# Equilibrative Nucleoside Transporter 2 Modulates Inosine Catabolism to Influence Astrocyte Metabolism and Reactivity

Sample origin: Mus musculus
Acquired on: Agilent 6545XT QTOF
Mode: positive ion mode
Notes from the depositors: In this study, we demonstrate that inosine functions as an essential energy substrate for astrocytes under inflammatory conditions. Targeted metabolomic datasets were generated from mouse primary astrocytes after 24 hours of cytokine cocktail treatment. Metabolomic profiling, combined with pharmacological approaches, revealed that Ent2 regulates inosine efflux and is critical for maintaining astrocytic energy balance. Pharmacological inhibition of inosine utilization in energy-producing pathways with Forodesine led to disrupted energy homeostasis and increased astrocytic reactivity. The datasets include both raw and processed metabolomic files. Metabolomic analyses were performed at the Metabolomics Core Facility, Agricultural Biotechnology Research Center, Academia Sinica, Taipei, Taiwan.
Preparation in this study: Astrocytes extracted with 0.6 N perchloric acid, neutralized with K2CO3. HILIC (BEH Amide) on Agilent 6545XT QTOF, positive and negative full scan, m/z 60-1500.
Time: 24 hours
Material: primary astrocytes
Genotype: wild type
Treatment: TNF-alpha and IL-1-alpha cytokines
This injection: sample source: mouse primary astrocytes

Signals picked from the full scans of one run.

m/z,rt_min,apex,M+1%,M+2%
82.914,3.04,3.1e2,-,-
817.038,3.04,2.9e2,-,-
582.978,3.04,2.8e2,-,-
102.091,3.05,8.4e2,-,-
441.995,3.05,6.4e2,-,-
413.998,3.05,5.5e2,-,-
119.089,3.05,4.3e2,-,-
588.989,3.05,3.3e2,-,-
316.981,3.06,1.2e3,-,-
463.977,3.06,6.3e2,-,-
479.951,3.06,4.0e2,-,-
186.087,3.07,9.9e2,-,-
129.102,3.08,6.9e2,-,-
245.971,3.08,3.2e2,-,-
78.034,3.09,5.8e2,-,-
271.158,3.09,4.9e2,-,-
260.069,3.10,6.1e2,-,-
195.122,3.10,3.4e2,-,-
237.196,3.10,3.2e2,-,-
112.076,3.11,1.1e3,-,-
123.055,3.11,9.0e2,-,-
80.050,3.11,4.1e2,-,-
99.044,3.11,4.1e2,-,-
111.055,3.11,3.0e2,-,-
304.168,3.11,2.5e2,-,-
98.060,3.11,6.3e2,-,-
217.229,3.11,3.8e2,-,-
93.057,3.12,8.8e2,-,-
158.996,3.12,8.6e2,-,-
164.127,3.12,6.4e2,-,-
79.042,3.12,5.7e2,-,-
95.063,3.12,5.5e2,-,-
139.094,3.12,4.0e2,-,-
143.018,3.13,5.7e2,-,-
124.076,3.13,5.5e2,-,-
125.071,3.13,4.6e2,-,-
91.054,3.13,4.0e2,-,-
79.054,3.13,3.8e2,-,-
83.998,3.13,3.2e2,-,-
130.159,3.14,1.0e3,-,-
85.910,3.14,5.2e2,-,-
148.097,3.14,3.0e2,-,-
110.071,3.15,8.9e2,-,-
172.181,3.15,8.3e2,-,-
142.142,3.15,7.8e2,-,-
225.131,3.15,6.9e2,-,-
139.051,3.15,5.5e2,-,-
95.086,3.15,4.9e2,-,-
101.008,3.15,4.8e2,-,-
288.289,3.15,4.4e2,-,-
196.143,3.15,4.0e2,-,-
56.049,3.15,2.8e2,-,-
103.086,3.16,6.9e2,-,-
199.195,3.16,4.1e2,-,-
198.087,3.16,3.8e2,-,-
421.328,3.16,3.7e2,-,-
125.025,3.16,3.6e2,-,-
261.174,3.16,3.4e2,-,-
143.154,3.16,7.5e2,-,-
262.981,3.16,6.6e2,-,-
204.135,3.16,4.6e2,-,-
122.096,3.16,4.5e2,-,-
149.023,3.16,4.5e2,-,-
121.040,3.16,3.0e2,-,-
114.066,3.16,2.7e2,-,-
157.169,3.17,9.3e2,-,-
100.076,3.17,6.1e2,-,-
105.954,3.17,5.4e2,-,-
239.223,3.17,5.1e2,-,-
101.060,3.17,4.2e2,-,-
205.060,3.17,3.9e2,-,-
225.206,3.17,3.3e2,-,-
194.117,3.18,1.1e3,-,-
211.069,3.18,9.7e2,-,-
81.070,3.18,5.8e2,-,-
167.107,3.18,5.3e2,-,-
184.180,3.18,4.4e2,-,-
234.917,3.18,4.1e2,-,-
180.979,3.18,3.3e2,-,-
108.080,3.19,4.0e2,-,-
127.074,3.19,3.5e2,-,-
177.095,3.19,3.4e2,-,-
128.126,3.20,8.5e2,-,-
109.076,3.20,7.6e2,-,-
55.054,3.20,5.8e2,-,-
250.891,3.20,4.5e2,-,-
274.909,3.20,3.4e2,-,-
153.091,3.20,3.3e2,-,-
183.104,3.20,2.7e2,-,-
136.062,3.21,4.0e2,-,-
427.377,3.21,3.5e2,-,-
121.102,3.21,3.2e2,-,-
109.064,3.21,2.9e2,-,-
73.085,3.21,1.1e3,-,-
335.105,3.21,6.0e2,-,-
152.070,3.21,5.5e2,-,-
113.060,3.21,4.6e2,-,-
229.155,3.21,2.4e2,-,-
97.065,3.22,8.1e2,-,-
187.108,3.22,5.8e2,-,-
399.346,3.22,4.0e2,-,-
268.090,3.22,3.4e2,-,-
169.133,3.22,3.0e2,-,-
251.982,3.22,2.9e2,-,-
100.040,3.22,2.8e2,-,-
96.080,3.23,9.0e2,-,-
123.081,3.23,6.3e2,-,-
153.138,3.23,5.6e2,-,-
201.101,3.23,5.6e2,-,-
124.087,3.23,4.2e2,-,-
128.070,3.23,3.9e2,-,-
109.101,3.23,3.9e2,-,-
74.096,3.23,3.6e2,-,-
110.060,3.23,3.4e2,-,-
122.081,3.24,1.1e3,-,-
81.045,3.24,8.9e2,-,-
246.108,3.24,4.5e2,-,-
75.092,3.25,7.1e2,-,-
236.149,3.25,6.5e2,-,-
169.095,3.25,4.3e2,-,-
113.115,3.26,1.1e3,-,-
214.154,3.26,6.7e2,-,-
256.248,3.26,4.8e2,-,-
354.779,3.27,9.3e2,-,-
372.751,3.28,1.0e3,-,-
180.872,3.29,8.1e2,-,-
316.919,3.30,1.0e3,-,-
610.713,3.30,9.4e2,-,-
528.769,3.30,9.1e2,-,-
430.792,3.30,7.4e2,-,-
194.905,3.30,5.0e2,-,-
624.748,3.31,1.0e3,-,-
292.881,3.31,8.6e2,-,-
757.677,3.31,6.7e2,-,-
626.745,3.31,6.5e2,-,-
906.631,3.31,5.2e2,-,-
724.721,3.31,4.9e2,-,-
904.641,3.31,1.1e3,-,-
1002.618,3.31,9.3e2,-,-
785.700,3.31,8.1e2,63,-
488.834,3.31,7.8e2,-,-
670.753,3.31,7.6e2,-,-
902.645,3.31,7.3e2,-,-
586.811,3.31,7.0e2,-,-
903.646,3.31,7.0e2,-,-
756.679,3.31,6.2e2,-,-
736.712,3.31,6.2e2,64,-
722.724,3.31,5.9e2,-,-
1000.623,3.31,5.7e2,69,-
952.632,3.31,5.6e2,69,-
854.657,3.31,5.0e2,-,-
855.652,3.31,4.5e2,-,-
388.860,3.31,4.2e2,-,-
918.678,3.31,3.5e2,-,-
1100.595,3.32,1.2e3,43,50
1098.600,3.32,8.8e2,43,-
866.707,3.32,8.5e2,-,-
834.687,3.32,6.1e2,75,-
784.702,3.32,5.5e2,-,-
981.655,3.32,5.4e2,93,69
1198.572,3.32,4.7e2,-,-
610.849,3.32,3.7e2,-,-
786.201,3.32,2.6e2,-,-
964.682,3.33,1.2e3,-,-
883.677,3.33,6.1e2,76,-
140.937,3.33,5.0e2,-,-
813.721,3.33,3.8e2,-,-
931.667,3.33,3.6e2,-,-
882.680,3.33,3.6e2,-,-
1030.644,3.33,3.2e2,89,-
932.666,3.34,7.3e2,77,-
912.698,3.34,6.4e2,88,-
814.721,3.34,4.7e2,78,-
1129.618,3.34,3.8e2,-,-
1196.575,3.34,3.7e2,-,-
1258.610,3.34,3.5e2,-,-
1256.615,3.35,6.7e2,-,-
1010.675,3.35,5.3e2,69,-
631.822,3.35,4.1e2,-,-
1009.679,3.35,3.5e2,-,-
980.656,3.35,2.8e2,-,-
728.796,3.36,9.6e2,-,-
238.913,3.36,7.7e2,-,-
1254.618,3.36,5.5e2,-,-
911.700,3.36,4.1e2,-,-
1108.651,3.36,3.6e2,-,-
1354.591,3.36,3.5e2,-,-
335.895,3.38,1.2e3,-,-
434.867,3.38,4.2e2,-,-
632.818,3.38,4.1e2,-,-
924.750,3.39,1.1e3,-,-
727.801,3.39,6.6e2,-,-
1157.642,3.39,6.6e2,-,-
1022.726,3.40,7.0e2,-,-
139.941,3.40,3.6e2,-,-
1452.569,3.40,3.3e2,-,-
1187.660,3.40,2.7e2,-,-
1137.672,3.40,2.6e2,-,-
826.773,3.41,1.0e3,-,-
531.848,3.41,1.2e3,-,-
